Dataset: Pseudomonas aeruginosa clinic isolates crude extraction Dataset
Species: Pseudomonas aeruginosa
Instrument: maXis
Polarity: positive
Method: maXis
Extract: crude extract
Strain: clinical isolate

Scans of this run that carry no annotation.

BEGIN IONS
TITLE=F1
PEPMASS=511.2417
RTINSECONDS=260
116.064 212
211.081 188
227.111 633
228.110 202
229.149 200
230.105 145
232.129 193
233.131 189
255.104 999
256.111 310
276.149 175
277.152 197
315.160 152
372.675 154
394.685 197
453.155 193
475.712 184
495.128 163
END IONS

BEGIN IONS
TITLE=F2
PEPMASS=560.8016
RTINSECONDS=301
118.974 205
159.070 239
172.127 397
177.079 245
282.139 340
304.182 585
305.183 245
351.139 194
388.451 214
404.903 234
421.295 236
449.215 220
478.283 211
518.148 194
524.765 197
543.182 194
559.165 248
560.803 999
END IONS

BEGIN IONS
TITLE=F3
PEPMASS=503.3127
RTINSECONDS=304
242.146 122
244.163 999
245.165 179
246.162 54
260.157 593
261.160 140
262.159 56
END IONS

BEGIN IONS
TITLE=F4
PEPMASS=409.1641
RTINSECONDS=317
176.068 101
181.047 93
252.007 70
274.096 76
274.130 93
276.147 104
289.114 67
314.094 99
321.202 325
323.056 66
339.210 196
348.840 66
350.867 76
352.864 117
357.222 108
370.872 88
379.154 91
409.166 999
END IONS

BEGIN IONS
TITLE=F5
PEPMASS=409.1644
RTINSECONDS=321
169.016 42
176.067 47
189.160 43
191.047 53
223.204 43
260.167 43
269.103 43
273.875 46
274.139 93
296.096 45
316.841 50
321.202 155
339.209 284
340.215 68
350.857 59
352.862 74
367.193 43
409.165 999
END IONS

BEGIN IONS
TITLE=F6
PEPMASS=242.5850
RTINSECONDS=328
118.915 644
147.115 999
149.037 474
159.063 681
172.071 503
175.055 747
178.103 496
181.099 488
184.069 474
185.076 474
186.046 947
187.085 496
209.042 488
213.939 488
228.014 540
231.984 496
236.973 732
237.123 518
END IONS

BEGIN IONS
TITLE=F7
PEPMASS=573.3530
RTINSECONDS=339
272.190 49
284.158 51
284.193 49
286.172 618
287.175 139
288.188 999
289.191 308
300.186 68
301.188 66
END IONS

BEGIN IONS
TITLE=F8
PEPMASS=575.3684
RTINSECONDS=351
119.126 48
195.071 45
222.875 44
230.070 46
231.152 43
239.297 43
270.178 48
272.156 49
286.173 242
286.206 73
287.174 124
288.187 999
289.191 242
293.037 48
300.185 48
324.117 45
392.228 44
467.762 56
END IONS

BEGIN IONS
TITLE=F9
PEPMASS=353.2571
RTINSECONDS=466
95.082 364
112.026 417
130.995 482
182.056 400
185.081 699
185.984 364
214.090 370
222.898 388
223.050 458
237.106 394
295.185 670
296.186 711
313.194 793
314.198 981
321.220 370
331.206 999
332.208 840
353.256 488
END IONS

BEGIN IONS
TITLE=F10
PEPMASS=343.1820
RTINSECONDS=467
105.029 408
134.056 415
146.056 436
159.006 654
175.055 999
185.004 394
186.050 401
190.960 668
193.004 450
202.078 422
217.040 415
231.118 507
245.870 528
295.180 408
301.031 422
310.814 429
314.197 394
341.213 436
END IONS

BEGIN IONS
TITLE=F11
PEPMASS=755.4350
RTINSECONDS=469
183.166 55
184.069 107
315.098 82
342.174 51
423.069 54
428.219 52
446.798 53
463.326 108
464.355 61
479.345 56
557.279 59
557.714 61
568.987 49
585.307 75
606.004 53
609.379 50
679.689 51
755.434 999
END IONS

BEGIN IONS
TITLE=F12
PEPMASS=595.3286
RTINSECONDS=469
98.974 155
111.120 160
169.023 162
173.980 179
189.078 162
211.123 155
229.063 407
237.105 155
237.142 284
286.166 335
303.147 162
399.186 999
409.281 344
413.355 177
427.221 383
445.794 199
593.347 209
595.329 699
END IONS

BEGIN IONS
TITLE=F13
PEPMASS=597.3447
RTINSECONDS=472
151.031 68
211.050 93
211.124 123
239.155 63
273.017 44
286.171 88
315.139 47
398.675 48
399.187 272
400.192 58
409.281 117
410.287 70
419.182 44
427.220 152
428.225 44
437.289 55
552.764 45
597.345 999
END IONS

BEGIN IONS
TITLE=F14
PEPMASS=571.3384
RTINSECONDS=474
119.080 129
286.173 224
288.187 193
296.161 132
313.086 147
314.093 168
315.095 134
330.086 262
409.174 151
411.192 509
427.190 210
507.283 129
535.326 167
537.336 157
553.323 999
554.326 559
555.342 174
569.348 474
END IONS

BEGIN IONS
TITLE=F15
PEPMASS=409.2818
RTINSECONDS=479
149.102 150
185.044 141
195.063 225
211.126 614
217.104 141
227.996 145
231.114 193
237.106 344
256.117 218
317.189 160
321.204 379
339.209 169
360.138 411
362.161 143
368.868 143
378.148 171
388.891 143
409.283 999
END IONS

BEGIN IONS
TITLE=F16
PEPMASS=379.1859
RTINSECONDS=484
102.979 599
118.920 736
120.974 999
159.069 841
165.000 589
172.076 589
174.051 641
183.031 599
190.987 673
193.989 579
223.008 579
242.916 610
255.124 662
291.881 558
295.180 579
308.898 810
338.914 715
355.810 568
END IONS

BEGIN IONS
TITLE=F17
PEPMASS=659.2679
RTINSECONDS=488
52.945 83
147.120 73
203.012 70
239.047 70
281.168 80
313.266 86
332.105 71
332.181 67
335.211 82
341.119 70
347.303 86
360.346 67
424.477 75
493.739 93
545.321 70
556.629 87
575.277 74
659.267 999
END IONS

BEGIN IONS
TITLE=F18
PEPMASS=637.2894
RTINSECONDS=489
56.059 88
173.074 84
238.120 86
322.204 82
337.018 132
352.072 108
359.168 134
393.069 167
447.147 96
451.384 104
517.306 83
525.162 191
532.728 82
581.226 999
582.231 297
597.407 86
599.336 100
637.289 241
END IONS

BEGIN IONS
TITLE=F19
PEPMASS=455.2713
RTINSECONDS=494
141.157 124
153.122 105
283.276 186
285.275 121
296.144 145
305.246 109
314.066 105
334.851 109
350.655 115
370.876 161
384.764 890
385.262 999
385.767 190
386.225 230
401.492 107
447.257 153
452.294 212
452.783 132
END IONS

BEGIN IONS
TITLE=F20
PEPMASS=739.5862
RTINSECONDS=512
111.042 78
213.895 78
229.217 93
286.186 86
352.180 79
370.417 93
381.287 999
382.290 436
384.213 89
385.170 102
385.228 115
432.796 78
535.652 82
585.748 78
586.181 88
727.134 79
736.443 82
737.387 78
END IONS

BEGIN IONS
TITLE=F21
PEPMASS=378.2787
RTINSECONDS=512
150.054 312
175.026 318
224.150 318
245.151 693
254.252 439
268.155 318
294.895 439
295.087 312
300.187 312
301.173 341
308.899 479
310.162 323
313.188 659
338.180 445
341.222 572
341.301 999
360.236 375
367.254 341
END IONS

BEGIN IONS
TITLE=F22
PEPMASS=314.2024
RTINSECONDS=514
138.999 106
146.056 226
161.047 115
162.058 124
172.070 151
174.049 350
175.058 637
176.058 126
186.049 229
187.059 121
188.064 448
189.069 148
202.085 158
203.072 103
204.031 110
226.086 129
227.048 110
314.204 999
END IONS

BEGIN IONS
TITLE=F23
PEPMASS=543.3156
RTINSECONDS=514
205.138 164
250.026 177
251.163 172
256.131 227
258.149 150
259.122 164
260.157 317
260.238 199
270.175 169
304.122 150
309.126 161
332.228 156
354.210 180
360.195 175
424.133 169
540.396 177
541.374 254
543.316 999
END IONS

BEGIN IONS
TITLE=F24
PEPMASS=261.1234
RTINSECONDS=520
123.108 73
146.053 146
146.954 99
147.062 334
148.072 82
149.110 74
155.003 71
158.060 71
159.062 77
172.076 96
175.057 999
176.062 380
186.048 90
188.066 266
189.073 79
200.923 77
203.090 75
215.154 78
END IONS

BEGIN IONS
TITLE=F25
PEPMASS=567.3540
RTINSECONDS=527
158.958 72
277.169 999
278.174 308
279.183 61
286.174 92
313.171 69
327.151 719
328.152 177
329.151 53
390.840 41
564.342 44
567.351 73
END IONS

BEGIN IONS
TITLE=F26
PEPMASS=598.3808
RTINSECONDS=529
133.082 149
175.121 165
226.943 154
287.180 190
300.893 168
302.885 160
308.155 250
328.115 168
450.706 256
452.217 151
484.830 165
514.379 151
553.137 388
558.165 204
595.365 248
595.888 176
596.732 231
598.381 999
END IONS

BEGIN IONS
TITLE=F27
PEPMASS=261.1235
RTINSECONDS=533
73.098 112
95.910 101
108.855 92
130.064 100
146.058 140
147.062 178
160.101 123
161.043 92
162.048 96
175.058 999
176.061 196
177.058 110
188.066 405
199.907 98
204.099 91
212.916 92
236.863 91
245.113 183
END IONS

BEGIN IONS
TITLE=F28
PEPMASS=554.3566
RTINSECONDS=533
258.156 76
270.176 96
350.881 129
401.207 91
428.223 72
428.256 57
431.287 58
453.271 62
454.199 57
465.794 60
486.202 59
487.870 60
504.761 57
551.343 114
551.797 61
551.871 69
552.820 66
554.357 999
END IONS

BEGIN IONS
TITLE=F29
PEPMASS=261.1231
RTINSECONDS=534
102.948 98
109.093 72
118.855 85
130.059 132
146.056 197
147.062 175
158.157 74
161.158 68
172.070 63
175.058 999
176.060 221
188.067 258
189.076 107
194.904 67
200.112 129
214.125 85
236.930 79
259.288 77
END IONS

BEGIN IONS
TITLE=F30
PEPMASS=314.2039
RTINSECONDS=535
109.095 162
114.945 164
146.056 410
158.057 154
160.073 208
162.048 239
168.081 195
174.052 299
175.058 649
176.063 311
186.048 234
188.067 644
189.071 232
202.084 193
213.067 244
226.078 234
230.104 198
314.201 999
END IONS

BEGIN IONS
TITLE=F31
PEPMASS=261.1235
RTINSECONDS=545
76.102 103
87.929 95
128.047 95
147.064 180
148.125 87
161.044 99
168.078 87
174.055 140
175.058 999
176.063 269
177.151 99
188.066 192
189.068 192
191.108 91
194.075 93
248.123 170
248.146 89
261.123 105
END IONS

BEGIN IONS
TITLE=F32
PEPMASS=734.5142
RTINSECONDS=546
173.070 41
263.228 51
319.251 40
575.488 999
576.491 396
577.495 75
591.512 116
716.507 51
END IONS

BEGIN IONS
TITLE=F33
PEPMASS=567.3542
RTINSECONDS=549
146.060 101
175.057 271
176.059 157
222.000 111
226.944 349
260.156 999
261.159 186
277.168 426
278.170 254
286.172 632
288.186 238
314.164 160
322.858 114
327.150 186
489.999 110
564.316 111
565.326 136
565.356 133
END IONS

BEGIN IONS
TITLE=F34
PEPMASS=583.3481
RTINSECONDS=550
197.040 88
242.929 97
269.002 122
281.130 374
282.138 522
302.165 119
312.865 89
330.881 108
381.819 68
384.818 86
385.220 72
397.104 75
441.818 68
443.718 72
495.779 69
522.345 401
523.343 105
583.346 999
END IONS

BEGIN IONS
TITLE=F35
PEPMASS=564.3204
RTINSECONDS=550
95.084 189
127.108 197
158.959 236
175.055 252
226.943 810
236.106 173
260.157 595
261.157 343
277.170 290
281.275 181
286.174 999
287.176 335
293.061 170
423.830 197
561.351 202
562.316 231
562.551 207
564.322 231
END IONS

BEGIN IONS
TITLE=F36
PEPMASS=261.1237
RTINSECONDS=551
74.067 108
75.075 123
111.082 100
118.060 110
119.072 117
130.062 100
146.056 135
147.063 229
174.054 142
175.057 999
176.061 283
186.041 108
188.065 368
189.072 167
202.087 142
240.125 129
248.132 121
261.123 262
END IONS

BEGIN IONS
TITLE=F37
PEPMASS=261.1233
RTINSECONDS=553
90.998 143
111.007 130
139.992 145
146.054 145
159.070 132
164.054 125
174.826 160
175.057 999
176.058 221
187.057 141
188.063 331
189.067 201
190.072 249
205.985 130
233.793 141
247.126 134
248.132 145
261.123 439
END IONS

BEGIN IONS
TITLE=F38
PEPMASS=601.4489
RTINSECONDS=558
238.006 42
286.187 54
308.902 59
327.215 129
352.841 58
361.249 43
395.208 47
447.299 50
469.312 45
473.510 55
489.338 43
494.385 52
531.301 45
567.337 47
597.820 45
598.307 45
598.823 51
601.447 999
END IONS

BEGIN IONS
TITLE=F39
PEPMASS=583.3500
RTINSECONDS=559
120.994 103
169.096 98
174.222 115
191.108 112
226.940 223
238.117 127
298.203 142
309.889 101
343.216 108
376.884 103
401.184 210
415.185 96
439.213 107
450.810 101
485.987 98
579.794 101
580.776 118
583.350 999
END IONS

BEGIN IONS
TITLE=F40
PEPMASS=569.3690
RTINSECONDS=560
158.961 191
226.944 861
227.951 142
248.119 149
266.129 203
277.167 240
279.185 999
280.189 133
286.175 476
288.186 346
313.172 633
314.205 304
315.163 177
329.165 663
390.833 206
400.225 180
460.255 215
569.363 170
END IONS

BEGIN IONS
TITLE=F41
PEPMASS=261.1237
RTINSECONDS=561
70.020 112
130.058 104
133.046 113
146.056 309
147.064 110
173.079 115
175.058 999
176.062 167
177.064 110
186.049 99
186.079 106
187.046 102
189.070 95
190.082 117
196.848 106
247.999 99
248.119 164
261.126 158
END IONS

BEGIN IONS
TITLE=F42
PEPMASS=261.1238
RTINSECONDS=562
57.028 115
86.007 119
100.884 119
101.119 147
112.023 98
115.958 111
142.904 126
146.055 222
147.061 98
162.053 119
175.057 999
176.063 370
186.041 111
188.063 155
189.068 107
202.087 111
247.736 102
259.122 100
END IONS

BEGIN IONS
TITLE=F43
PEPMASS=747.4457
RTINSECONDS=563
142.164 77
165.154 83
184.072 151
226.944 78
291.181 75
340.950 79
353.286 79
388.244 94
407.790 87
413.261 91
551.685 103
574.242 92
575.487 129
589.507 148
622.712 75
636.737 95
729.437 88
747.446 999
END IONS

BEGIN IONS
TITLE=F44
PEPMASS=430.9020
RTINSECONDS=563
90.977 119
158.960 999
159.965 117
226.947 189
231.052 132
255.205 96
265.805 94
266.048 138
270.171 98
271.992 134
274.890 106
298.236 125
300.881 128
323.856 87
341.177 89
375.156 98
429.294 138
429.323 91
END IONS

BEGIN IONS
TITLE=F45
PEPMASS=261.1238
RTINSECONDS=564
90.021 133
94.884 126
124.059 133
129.050 142
130.065 261
146.058 138
147.062 176
159.064 142
162.050 192
175.058 999
176.062 266
187.054 161
188.065 555
189.072 190
189.108 145
208.105 128
217.066 126
261.121 185
END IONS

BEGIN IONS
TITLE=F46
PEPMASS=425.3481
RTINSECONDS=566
118.965 68
125.846 71
132.041 63
181.077 55
220.928 118
240.909 121
241.916 77
243.947 68
244.889 94
277.763 80
280.903 56
289.801 68
294.838 61
324.852 57
326.697 66
357.128 61
361.854 57
425.348 999
END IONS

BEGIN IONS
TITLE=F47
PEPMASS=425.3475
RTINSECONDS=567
140.061 150
185.133 130
193.109 210
200.915 158
220.930 199
222.899 170
222.932 199
240.911 334
242.997 147
288.925 153
290.957 176
342.829 167
362.834 141
364.143 176
365.016 150
385.161 167
388.898 170
425.348 999
END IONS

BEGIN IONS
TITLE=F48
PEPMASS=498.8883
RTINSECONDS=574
105.082 124
151.963 131
158.959 999
184.890 127
226.944 574
258.146 127
260.160 155
286.166 129
301.867 148
316.850 131
322.864 127
342.866 139
362.853 122
390.852 158
429.179 124
496.326 151
497.321 146
497.379 129
END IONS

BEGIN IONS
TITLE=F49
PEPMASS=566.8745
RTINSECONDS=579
155.046 71
158.961 283
215.154 71
225.030 70
226.946 999
227.953 110
260.156 164
261.165 119
277.186 86
284.151 72
286.170 532
287.178 228
288.190 163
291.884 84
308.151 77
390.848 80
532.861 73
564.327 75
END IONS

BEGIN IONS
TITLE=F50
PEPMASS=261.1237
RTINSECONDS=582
87.077 107
146.056 152
147.061 152
154.929 107
171.898 107
174.992 96
175.057 999
177.069 95
188.064 139
194.913 100
202.109 105
232.108 95
236.175 132
237.010 125
247.130 96
248.116 109
248.826 107
261.122 396
END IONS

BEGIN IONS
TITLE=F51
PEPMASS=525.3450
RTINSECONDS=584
81.076 79
90.899 84
235.158 121
248.811 75
254.154 75
263.190 85
264.202 88
270.173 147
271.182 112
285.142 999
286.142 315
312.163 116
313.173 906
314.175 127
315.164 117
421.851 82
497.157 81
525.348 331
END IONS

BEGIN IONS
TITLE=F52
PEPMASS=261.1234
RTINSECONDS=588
125.860 106
130.060 230
146.054 157
154.160 126
159.061 106
162.046 141
166.892 128
175.057 999
176.057 98
188.062 204
189.067 106
190.089 124
198.094 124
208.108 108
235.106 110
248.130 116
259.160 102
261.125 153
END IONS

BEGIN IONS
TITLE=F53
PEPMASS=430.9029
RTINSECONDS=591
90.974 128
137.071 93
138.051 104
139.934 104
158.958 999
171.132 97
184.893 128
226.945 491
242.923 106
270.178 93
300.872 128
311.284 113
323.863 122
357.140 95
416.341 102
428.326 186
429.275 128
429.306 411
END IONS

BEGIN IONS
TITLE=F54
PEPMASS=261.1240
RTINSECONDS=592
122.092 181
129.053 153
130.053 172
146.056 172
147.060 326
159.061 145
162.049 205
174.921 164
175.057 999
176.060 227
196.078 205
198.077 159
201.070 153
205.098 145
221.120 159
244.276 161
245.113 159
249.118 194
END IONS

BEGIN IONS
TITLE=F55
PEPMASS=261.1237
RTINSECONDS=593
76.951 93
78.028 93
130.058 93
133.049 82
147.060 413
158.054 92
160.966 99
169.067 115
175.057 999
176.061 240
178.137 87
188.067 141
226.869 102
230.019 101
246.036 110
247.148 104
248.127 136
261.122 180
END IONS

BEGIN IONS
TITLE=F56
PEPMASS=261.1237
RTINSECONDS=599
118.063 74
124.094 72
142.159 65
144.048 103
147.062 77
150.078 71
153.968 66
159.059 90
159.076 75
162.048 121
175.058 999
176.062 70
183.106 69
187.048 69
188.063 142
205.081 68
248.124 66
261.125 341
END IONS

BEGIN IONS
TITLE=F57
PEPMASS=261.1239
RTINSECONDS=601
76.993 101
146.053 112
147.063 140
149.124 78
154.089 83
162.044 83
175.057 999
176.062 195
177.056 76
178.039 75
187.054 78
188.062 91
210.078 99
245.110 227
247.169 88
249.136 118
252.932 92
261.125 196
END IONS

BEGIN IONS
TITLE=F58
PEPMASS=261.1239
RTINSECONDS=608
123.015 93
146.056 125
147.059 172
149.076 108
158.057 103
175.057 999
176.059 151
186.055 100
187.057 101
188.067 218
230.082 132
233.109 163
234.743 130
244.074 105
245.109 151
247.129 100
248.115 156
261.122 278
END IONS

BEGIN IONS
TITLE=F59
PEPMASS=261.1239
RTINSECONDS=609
94.867 107
127.939 124
135.103 100
143.066 98
146.056 156
147.063 234
152.156 107
155.814 100
158.147 108
159.067 200
160.819 96
175.057 999
176.063 247
187.052 117
188.065 257
218.931 103
230.098 108
261.123 427
END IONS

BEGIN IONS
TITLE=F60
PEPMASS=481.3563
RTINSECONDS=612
149.078 57
157.807 59
178.230 60
213.000 61
218.175 63
227.081 73
235.158 96
237.203 62
263.190 650
264.188 106
312.180 61
313.170 194
397.271 70
404.807 68
411.114 61
465.348 59
479.201 65
481.356 999
END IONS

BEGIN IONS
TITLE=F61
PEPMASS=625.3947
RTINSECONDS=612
200.171 141
216.919 168
226.943 239
248.936 137
264.192 120
268.894 131
313.172 257
313.252 118
335.211 999
336.212 188
356.230 131
385.188 298
386.197 176
412.818 118
416.881 123
447.804 118
557.150 139
625.396 141
END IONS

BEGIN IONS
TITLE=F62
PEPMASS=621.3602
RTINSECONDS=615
263.192 118
313.172 999
314.175 76
315.170 103
553.374 679
554.376 298
555.377 159
556.377 87
END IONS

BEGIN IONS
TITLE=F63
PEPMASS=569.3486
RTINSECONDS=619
158.958 544
176.966 135
192.179 154
226.947 999
286.169 211
288.184 162
303.199 116
329.139 122
362.922 125
390.862 122
431.832 152
473.782 130
484.462 127
499.364 141
509.307 116
525.312 119
550.452 144
555.513 125
END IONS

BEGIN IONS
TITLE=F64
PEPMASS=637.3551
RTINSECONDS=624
569.370 999
570.371 408
571.374 110
END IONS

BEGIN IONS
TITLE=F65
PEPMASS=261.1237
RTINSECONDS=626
58.051 154
100.850 137
130.065 169
146.056 255
147.061 157
162.047 154
172.073 169
175.057 999
177.058 134
188.063 326
189.071 129
207.111 152
211.092 142
214.114 169
234.110 154
248.126 306
259.157 139
261.123 407
END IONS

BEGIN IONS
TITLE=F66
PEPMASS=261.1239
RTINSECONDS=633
130.058 265
135.115 287
144.954 309
146.053 331
147.064 486
157.081 353
160.064 287
172.073 270
174.051 248
175.058 999
175.205 320
177.064 303
185.076 298
188.066 585
189.074 502
199.991 293
248.124 508
261.124 679
END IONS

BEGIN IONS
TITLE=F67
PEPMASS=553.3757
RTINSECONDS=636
263.189 56
313.171 999
314.175 170
315.170 74
553.374 198
END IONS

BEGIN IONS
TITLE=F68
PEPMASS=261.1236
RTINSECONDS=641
123.088 126
135.937 133
146.058 128
147.065 126
172.073 222
172.112 128
175.058 999
176.062 203
177.069 124
186.084 140
188.061 187
189.069 119
217.788 124
232.108 117
233.018 117
247.135 126
259.327 138
261.124 226
END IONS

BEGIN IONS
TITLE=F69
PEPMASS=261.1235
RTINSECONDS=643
118.058 130
124.900 178
130.059 195
131.062 130
146.056 150
147.061 233
172.068 150
173.074 173
174.049 133
175.057 999
176.071 153
188.064 305
189.077 195
218.893 138
247.126 140
248.120 188
249.112 133
261.123 446
END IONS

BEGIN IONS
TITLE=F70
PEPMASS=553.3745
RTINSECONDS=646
263.189 92
270.180 42
272.157 95
312.162 66
313.171 999
314.176 249
551.357 69
553.373 288
END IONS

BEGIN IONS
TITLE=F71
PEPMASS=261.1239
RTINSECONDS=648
133.045 110
136.094 128
139.034 143
139.102 110
144.043 132
175.057 999
175.089 108
176.063 368
187.052 128
188.064 335
189.073 106
224.839 123
244.102 104
246.108 112
246.994 117
248.134 205
259.131 132
261.123 598
END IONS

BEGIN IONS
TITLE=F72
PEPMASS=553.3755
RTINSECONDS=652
107.087 50
114.039 58
140.957 51
158.962 51
246.154 55
246.245 49
263.187 133
286.178 104
294.178 83
312.164 84
313.171 999
314.178 234
315.169 56
420.446 54
452.852 61
493.412 52
551.345 139
553.373 220
END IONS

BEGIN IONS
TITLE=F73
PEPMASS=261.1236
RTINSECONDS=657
102.014 160
133.049 171
137.099 186
146.057 215
175.058 999
176.061 190
176.076 215
187.000 186
188.064 226
196.781 230
202.083 244
204.924 164
230.104 208
239.017 204
241.106 219
244.105 215
248.127 215
261.126 543
END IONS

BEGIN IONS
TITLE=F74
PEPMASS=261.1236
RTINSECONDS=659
145.086 176
147.061 476
148.067 238
162.050 265
172.906 176
175.058 999
176.062 382
187.049 222
187.844 230
188.065 363
189.070 222
189.139 215
190.078 187
233.094 183
245.094 207
248.123 254
249.120 168
261.122 660
END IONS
